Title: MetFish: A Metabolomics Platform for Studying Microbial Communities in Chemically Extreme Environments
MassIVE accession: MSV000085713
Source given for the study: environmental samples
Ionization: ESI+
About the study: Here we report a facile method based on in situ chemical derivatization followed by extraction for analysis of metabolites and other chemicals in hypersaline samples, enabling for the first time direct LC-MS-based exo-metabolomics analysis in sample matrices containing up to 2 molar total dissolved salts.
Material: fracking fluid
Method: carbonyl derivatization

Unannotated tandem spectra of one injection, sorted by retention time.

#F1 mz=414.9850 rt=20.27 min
strong (>30%): 171.1041 203.0939
medium (5-30%): 132.0807 160.0756 172.1075 174.0912 175.0977 204.0973

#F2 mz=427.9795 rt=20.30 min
strong (>30%): 170.0963 174.0913 410.9786
medium (5-30%): 146.0964 171.1029 172.1075 175.0947 186.0913 202.0859 234.0581 235.0638
weak (<5%): 185.1073 236.0740 409.9838 411.9805

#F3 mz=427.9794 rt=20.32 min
strong (>30%): 170.0963 174.0912 410.9785
medium (5-30%): 171.1025 175.0947 186.0913 202.0863 234.0581 235.0639 409.9846 411.9819
weak (<5%): 146.0966 172.1074 185.1079 237.0778

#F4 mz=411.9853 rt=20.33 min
strong (>30%): 171.1041 203.0939
medium (5-30%): 132.0808 160.0757 172.1076 174.0912 175.0982 204.0974 411.9860
weak (<5%): 156.0808 236.0738

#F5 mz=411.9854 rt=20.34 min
strong (>30%): 171.1041 203.0939
medium (5-30%): 132.0808 156.0806 160.0756 172.1075 174.0912 175.0983 204.0974 411.9858

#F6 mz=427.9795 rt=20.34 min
strong (>30%): 170.0963 410.9784
medium (5-30%): 171.1025 174.0912 186.0910 202.0862 234.0581 409.1776 409.9835 411.9799

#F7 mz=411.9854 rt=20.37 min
strong (>30%): 171.1041 203.0939
medium (5-30%): 132.0807 160.0755 172.1075 174.0912 175.0986 204.0974 411.9861
weak (<5%): 156.0806 236.0736

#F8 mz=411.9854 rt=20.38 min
strong (>30%): 171.1041 203.0939
medium (5-30%): 132.0807 160.0756 172.1075 174.0912 175.0980 204.0974 411.9860
weak (<5%): 156.0807 236.0737

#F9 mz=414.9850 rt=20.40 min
strong (>30%): 171.1041 203.0939
medium (5-30%): 132.0808 156.0806 160.0756 172.1075 174.0912 175.0973 204.0972
weak (<5%): 236.0739 414.9861

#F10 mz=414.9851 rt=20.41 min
strong (>30%): 171.1042 203.0940
medium (5-30%): 132.0808 160.0756 172.1075 174.0912 175.0976 204.0973
weak (<5%): 156.0804

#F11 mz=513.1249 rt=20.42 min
strong (>30%): 156.0807 157.0886 169.0885 170.0964 279.0671 325.1699
medium (5-30%): 160.0753 168.0808 171.1041 172.0755 174.0913 186.0912 202.0857 203.0946 220.0421 234.0581 280.0699 310.1465 326.1766 471.1042
weak (<5%): 144.0810 146.0963 184.0753 221.0497 235.0650 281.1201 293.0830

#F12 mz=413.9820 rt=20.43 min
strong (>30%): 171.1041 203.0939
medium (5-30%): 132.0809 156.0802 160.0756 172.1076 174.0912 175.0971 204.0975 413.9839

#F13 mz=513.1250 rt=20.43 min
strong (>30%): 156.0807 157.0885 169.0885 170.0963 279.0669 325.1696
medium (5-30%): 160.0759 168.0805 171.1042 172.0756 174.0913 186.0912 220.0432 234.0583 293.0836 310.1471 326.1771 471.1040
weak (<5%): 144.0806 203.0939 221.0500 280.0699

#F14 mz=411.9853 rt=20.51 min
strong (>30%): 171.1041 203.0939
medium (5-30%): 160.0755 172.1075 174.0912 175.0988 204.0974 411.9861
weak (<5%): 132.0807 156.0806 236.0740

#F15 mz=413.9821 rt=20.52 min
strong (>30%): 171.1040 203.0939
medium (5-30%): 160.0755 172.1075 174.0912 175.0964 204.0972 413.9829
weak (<5%): 132.0810 156.0802 236.0737

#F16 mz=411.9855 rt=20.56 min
strong (>30%): 171.1041 203.0939
medium (5-30%): 160.0755 172.1077 174.0913 175.0985 204.0972 411.9861
weak (<5%): 132.0808 156.0807

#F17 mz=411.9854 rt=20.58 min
strong (>30%): 171.1041 203.0939
medium (5-30%): 132.0807 160.0756 172.1075 174.0912 175.0981 204.0974 411.9862

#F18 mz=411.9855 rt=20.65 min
strong (>30%): 171.1041 203.0939
medium (5-30%): 160.0756 172.1076 174.0913 175.0987 411.9861
weak (<5%): 132.0809 204.0971 236.0739

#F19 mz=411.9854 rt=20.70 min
strong (>30%): 171.1042 203.0940
medium (5-30%): 132.0807 160.0757 172.1077 174.0912 175.0987 411.9865
weak (<5%): 204.0974

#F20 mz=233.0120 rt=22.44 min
strong (>30%): 119.0858 151.0575 152.0654 184.0374
medium (5-30%): 79.0549 91.0547 93.0702 107.0858 111.0267 117.0701 118.0783 121.1013 124.0344 125.0420 137.0419 153.0735 185.0403 233.0124

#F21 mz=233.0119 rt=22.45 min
strong (>30%): 119.0857 151.0575 152.0654 184.0374
medium (5-30%): 79.0546 91.0547 93.0704 107.0858 109.1013 111.0265 117.0700 118.0780 121.1015 124.0342 125.0421 137.0418 153.0734 185.0407 233.0118

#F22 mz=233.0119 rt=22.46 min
strong (>30%): 119.0857 151.0575 152.0654 184.0374
medium (5-30%): 79.0548 91.0547 93.0702 107.0858 111.0264 117.0700 118.0781 121.1014 124.0342 125.0420 137.0419 153.0733 233.0122
weak (<5%): 185.0405

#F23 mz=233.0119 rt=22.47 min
strong (>30%): 119.0857 151.0574 152.0654 184.0373
medium (5-30%): 79.0547 91.0546 93.0703 107.0858 109.1012 111.0265 117.0700 118.0782 121.1011 124.0342 125.0420 137.0419 153.0732 185.0399 233.0122

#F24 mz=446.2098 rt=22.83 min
strong (>30%): 123.0806 236.0738
medium (5-30%): 181.1223 211.1440

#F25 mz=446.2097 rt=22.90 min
strong (>30%): 123.0806 236.0739
medium (5-30%): 181.1222 211.1441

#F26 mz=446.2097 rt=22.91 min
strong (>30%): 123.0806 236.0738
medium (5-30%): 181.1222 211.1442

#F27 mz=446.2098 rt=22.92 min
strong (>30%): 123.0806 236.0739
medium (5-30%): 181.1223 211.1440
weak (<5%): 124.0839

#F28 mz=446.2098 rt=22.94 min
strong (>30%): 123.0806 236.0738
medium (5-30%): 181.1222 211.1440

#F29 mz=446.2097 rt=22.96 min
strong (>30%): 123.0806 236.0738
medium (5-30%): 181.1222 211.1439

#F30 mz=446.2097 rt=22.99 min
strong (>30%): 123.0805 236.0738
medium (5-30%): 181.1222 211.1440

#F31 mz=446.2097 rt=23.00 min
strong (>30%): 123.0806 236.0737
medium (5-30%): 181.1221 211.1438

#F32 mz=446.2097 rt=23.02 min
strong (>30%): 123.0806 236.0738
medium (5-30%): 181.1222 211.1440

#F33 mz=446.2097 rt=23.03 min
strong (>30%): 123.0806 236.0738
medium (5-30%): 181.1222 211.1440

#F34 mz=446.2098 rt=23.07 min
strong (>30%): 123.0806 236.0738
medium (5-30%): 181.1223 211.1441

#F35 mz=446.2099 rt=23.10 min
strong (>30%): 123.0806 236.0738
medium (5-30%): 181.1223 211.1440
weak (<5%): 124.0838

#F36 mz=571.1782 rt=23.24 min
strong (>30%): 170.0963 171.1043 174.0913 184.1120 202.0690 234.0581 236.0737 278.0955 294.0901
medium (5-30%): 197.1067 202.0863 203.0931 214.0686 215.0399 215.0625 230.0637 246.0579 248.0739 261.0691

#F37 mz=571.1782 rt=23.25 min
strong (>30%): 170.0963 171.1041 174.0913 184.1121 202.0680 234.0582 236.0737 278.0957 294.0903
medium (5-30%): 160.0755 185.1176 186.0908 197.1070 202.0862 203.0938 214.0681 215.0393 215.0630 230.0634 246.0591 248.0734 261.0686 295.0928
weak (<5%): 146.0963 235.0619 244.0659 279.0984

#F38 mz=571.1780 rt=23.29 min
strong (>30%): 170.0963 171.1041 174.0913 184.1120 202.0683 234.0582 236.0738 278.0954 294.0905
medium (5-30%): 146.0963 160.0756 185.1185 186.0913 197.1073 202.0863 203.0937 214.0683 215.0397 215.0631 230.0630 235.0634 244.0667 246.0578 248.0732 261.0688
weak (<5%): 131.0493 214.1339

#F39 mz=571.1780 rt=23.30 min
strong (>30%): 170.0963 171.1040 174.0912 184.1120 202.0682 234.0583 236.0737 278.0956 294.0904
medium (5-30%): 146.0959 160.0757 186.0907 197.1071 202.0861 203.0935 214.0684 215.0398 215.0632 230.0636 244.0659 246.0577 248.0735 261.0694 295.0929

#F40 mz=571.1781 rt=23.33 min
strong (>30%): 170.0963 171.1039 174.0914 184.1121 202.0687 234.0582 236.0739 278.0955 294.0904
medium (5-30%): 146.0963 160.0751 186.0909 197.1067 202.0862 203.0935 214.0689 215.0393 215.0636 230.0630 235.0625 244.0657 246.0579 248.0742 261.0690 295.0936
weak (<5%): 185.1184 214.1329

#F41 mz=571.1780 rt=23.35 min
strong (>30%): 170.0962 171.1040 174.0911 184.1119 202.0685 234.0579 236.0737 278.0950 294.0901
medium (5-30%): 146.0964 160.0752 197.1068 202.0861 203.0938 214.0684 215.0395 215.0626 230.0630 244.0648 246.0586 248.0733 261.0689 295.0933

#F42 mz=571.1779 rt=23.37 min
strong (>30%): 170.0963 171.1041 174.0912 184.1119 202.0686 234.0582 236.0737 278.0953 294.0903
medium (5-30%): 160.0752 185.1178 186.0906 197.1068 202.0860 203.0934 214.0677 215.0395 215.0630 230.0628 244.0665 246.0577 248.0740 261.0690 295.0927

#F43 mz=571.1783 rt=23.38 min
strong (>30%): 170.0964 171.1041 174.0912 184.1122 202.0688 234.0582 236.0741 278.0956 294.0905
medium (5-30%): 146.0964 160.0755 186.0908 197.1073 202.0861 203.0932 214.0686 214.1328 215.0393 215.0631 230.0636 244.0655 246.0586 248.0743 261.0691 295.0930
weak (<5%): 235.0628

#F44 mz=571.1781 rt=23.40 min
strong (>30%): 170.0963 171.1041 174.0912 184.1119 202.0681 234.0581 236.0738 278.0955 294.0903
medium (5-30%): 146.0959 160.0753 197.1076 202.0861 203.0938 214.0682 214.1334 215.0394 215.0617 230.0632 235.0628 246.0582 248.0737 261.0691
weak (<5%): 215.0779 244.0659

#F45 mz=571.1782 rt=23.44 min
strong (>30%): 170.0962 171.1042 174.0912 184.1120 202.0687 234.0580 236.0739 278.0956 294.0903
medium (5-30%): 197.1076 202.0863 203.0937 214.0681 215.0391 215.0629 230.0635 244.0656 246.0581 248.0734 261.0688 295.0926
weak (<5%): 186.0911

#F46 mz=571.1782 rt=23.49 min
strong (>30%): 170.0963 171.1039 174.0911 184.1120 202.0688 234.0581 236.0739 278.0957 294.0904
medium (5-30%): 160.0754 186.0911 197.1072 202.0865 203.0936 214.0685 215.0391 215.0604 215.0765 230.0633 246.0580 248.0735 261.0694 295.0916

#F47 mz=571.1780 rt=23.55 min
strong (>30%): 170.0962 171.1039 174.0911 184.1121 202.0685 234.0580 236.0740 278.0954 294.0903
medium (5-30%): 197.1069 202.0865 203.0941 214.0678 215.0391 215.0626 230.0627 244.0670 246.0578 248.0732 261.0689
weak (<5%): 294.0591

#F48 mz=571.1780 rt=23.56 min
strong (>30%): 170.0963 171.1040 174.0913 184.1120 202.0686 234.0580 236.0738 278.0955 294.0903
medium (5-30%): 146.0963 160.0753 186.0907 197.1081 202.0862 203.0935 214.0689 214.1331 215.0394 215.0631 230.0632 244.0652 246.0578 248.0730 261.0684 295.0934
weak (<5%): 206.0628 235.0629

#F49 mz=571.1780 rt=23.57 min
strong (>30%): 170.0964 171.1040 174.0911 184.1121 202.0687 234.0581 236.0736 278.0951 294.0903
medium (5-30%): 160.0754 197.1065 202.0855 203.0937 214.0676 215.0389 215.0622 230.0631 246.0578 261.0692
weak (<5%): 186.0907 237.0764 248.0731

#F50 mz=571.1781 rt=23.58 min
strong (>30%): 170.0963 171.1041 174.0912 184.1122 202.0686 234.0579 236.0736 278.0956 294.0902
medium (5-30%): 202.0861 203.0936 214.0686 215.0396 230.0634 246.0576 248.0747 261.0681 295.0936
weak (<5%): 160.0754 214.1338 244.0655

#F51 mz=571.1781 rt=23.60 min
strong (>30%): 170.0963 171.1041 174.0911 184.1120 202.0686 234.0580 236.0739 278.0955 294.0903
medium (5-30%): 146.0963 160.0755 186.0914 197.1072 202.0862 203.0935 214.0679 215.0400 215.0636 230.0634 235.0634 244.0661 246.0581 248.0737 261.0689 295.0925
weak (<5%): 185.1187 214.1333
